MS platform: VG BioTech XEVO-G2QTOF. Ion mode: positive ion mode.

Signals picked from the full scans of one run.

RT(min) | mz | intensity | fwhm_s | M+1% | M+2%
11.45 | 611.190 | 3.0e2 | 2 | - | -
11.45 | 399.194 | 3.2e2 | 1 | - | -
11.45 | 184.132 | 2.9e2 | 3 | - | -
11.45 | 112.087 | 3.2e2 | 4 | - | -
11.45 | 242.286 | 3.1e2 | 1 | - | -
11.46 | 351.191 | 2.9e2 | 2 | - | -
11.47 | 158.119 | 5.1e2 | 1 | - | -
11.47 | 349.177 | 3.5e2 | 3 | 23 | -
11.47 | 311.317 | 4.4e2 | 1 | - | -
11.47 | 226.178 | 3.5e2 | 2 | - | -
11.47 | 525.227 | 3.7e2 | 4 | 49 | -
11.47 | 335.202 | 3.7e2 | 1 | - | -
11.47 | 226.183 | 3.0e2 | 2 | - | -
11.47 | 158.116 | 4.1e2 | 1 | - | -
11.47 | 207.157 | 4.1e2 | 2 | - | -
11.47 | 112.085 | 3.6e2 | 2 | - | -
11.47 | 254.149 | 2.9e2 | 1 | - | -
11.47 | 225.169 | 5.3e2 | 1 | - | -
11.47 | 281.305 | 3.1e2 | 1 | - | -
11.47 | 184.134 | 2.9e2 | 1 | - | -
11.48 | 171.149 | 5.2e2 | 3 | - | -
11.48 | 236.145 | 3.8e2 | 5 | - | -
11.48 | 365.164 | 3.8e2 | 4 | - | -
11.48 | 240.158 | 4.6e2 | 3 | - | -
11.48 | 251.182 | 3.1e2 | 1 | - | -
11.48 | 367.185 | 3.2e2 | 1 | - | -
11.49 | 167.035 | 6.3e2 | 1 | - | -
11.49 | 436.350 | 3.2e2 | 1 | - | -
11.49 | 279.158 | 6.3e2 | 1 | 24 | -
11.49 | 311.314 | 4.8e2 | 1 | - | -
11.49 | 311.306 | 4.0e2 | 1 | - | -
11.49 | 240.162 | 3.8e2 | 1 | - | -
11.50 | 942.633 | 3.3e2 | 1 | - | -
11.50 | 226.180 | 3.2e2 | 1 | - | -
11.50 | 289.138 | 4.7e2 | 1 | - | -
11.50 | 153.137 | 4.5e2 | 4 | - | -
11.50 | 226.176 | 3.5e2 | 1 | - | -
11.50 | 897.608 | 7.2e2 | 1 | - | -
11.51 | 279.153 | 4.5e2 | 1 | - | -
11.51 | 436.339 | 4.4e2 | 2 | - | -
11.51 | 354.408 | 4.0e2 | 1 | - | -
11.51 | 501.839 | 2.9e2 | 1 | - | -
11.51 | 279.161 | 5.9e2 | 2 | - | -
11.51 | 985.665 | 5.8e2 | 1 | - | -
11.51 | 479.819 | 2.9e2 | 1 | - | -
11.51 | 525.229 | 5.2e2 | 2 | - | -
11.51 | 349.173 | 4.4e2 | 1 | - | -
11.51 | 130.156 | 4.1e2 | 1 | 15 | -
11.51 | 899.579 | 3.5e2 | 1 | - | -
11.51 | 242.283 | 3.0e2 | 2 | - | -
11.52 | 986.651 | 3.1e2 | 0 | - | -
11.52 | 289.140 | 4.4e2 | 3 | - | -
11.52 | 284.299 | 2.9e2 | 1 | - | -
11.52 | 319.295 | 3.5e2 | 1 | - | -
11.52 | 112.085 | 3.2e2 | 1 | - | -
11.52 | 349.178 | 3.3e2 | 1 | - | -
11.52 | 319.302 | 3.1e2 | 2 | - | -
11.52 | 225.166 | 5.4e2 | 4 | - | -
11.52 | 146.976 | 3.3e2 | 2 | - | -
11.53 | 876.665 | 5.4e2 | 1 | 37 | -
11.53 | 490.281 | 4.4e2 | 2 | - | -
11.53 | 289.147 | 3.9e2 | 1 | - | -
11.53 | 236.144 | 2.9e2 | 2 | - | -
11.53 | 942.625 | 6.6e2 | 1 | - | -
11.53 | 490.791 | 3.3e2 | 3 | - | -
11.53 | 171.150 | 4.9e2 | 3 | - | -
11.54 | 409.273 | 5.4e2 | 1 | - | -
11.54 | 721.512 | 5.4e2 | 1 | - | -
11.54 | 338.347 | 3.8e2 | 1 | - | -
11.54 | 899.603 | 5.8e2 | 0 | - | -
11.54 | 942.602 | 5.1e2 | 2 | - | -
11.54 | 832.633 | 4.6e2 | 3 | - | -
11.54 | 354.409 | 4.5e2 | 4 | - | -
11.54 | 338.334 | 3.8e2 | 1 | - | -
11.54 | 700.546 | 3.6e2 | 1 | - | -
11.54 | 225.171 | 4.3e2 | 1 | - | -
11.54 | 240.158 | 4.0e2 | 1 | - | -
11.54 | 112.086 | 3.9e2 | 1 | - | -
11.54 | 371.316 | 3.1e2 | 3 | - | -
11.54 | 721.502 | 7.5e2 | 1 | - | -
11.54 | 855.570 | 5.1e2 | 2 | - | -
11.54 | 409.264 | 3.9e2 | 1 | - | -
11.55 | 744.588 | 5.6e2 | 2 | - | -
11.55 | 832.622 | 3.6e2 | 1 | - | -
11.55 | 788.610 | 5.4e2 | 2 | - | -
11.55 | 153.140 | 4.6e2 | 1 | - | -
11.55 | 656.521 | 4.0e2 | 1 | - | -
11.55 | 490.301 | 3.3e2 | 2 | - | -
11.55 | 501.833 | 3.4e2 | 2 | - | -
11.55 | 677.487 | 5.9e2 | 1 | - | -
11.55 | 490.276 | 5.4e2 | 1 | 28 | -
11.55 | 941.578 | 4.0e2 | 1 | - | -
11.55 | 254.154 | 2.9e2 | 4 | - | -
11.55 | 430.246 | 2.9e2 | 2 | - | -
11.56 | 153.135 | 4.0e2 | 1 | - | -
11.56 | 744.575 | 4.5e2 | 1 | - | -
11.56 | 589.396 | 4.0e2 | 1 | - | -
11.56 | 678.443 | 3.3e2 | 1 | - | -
11.56 | 468.266 | 3.1e2 | 1 | - | -
11.56 | 490.289 | 6.7e2 | 4 | - | -
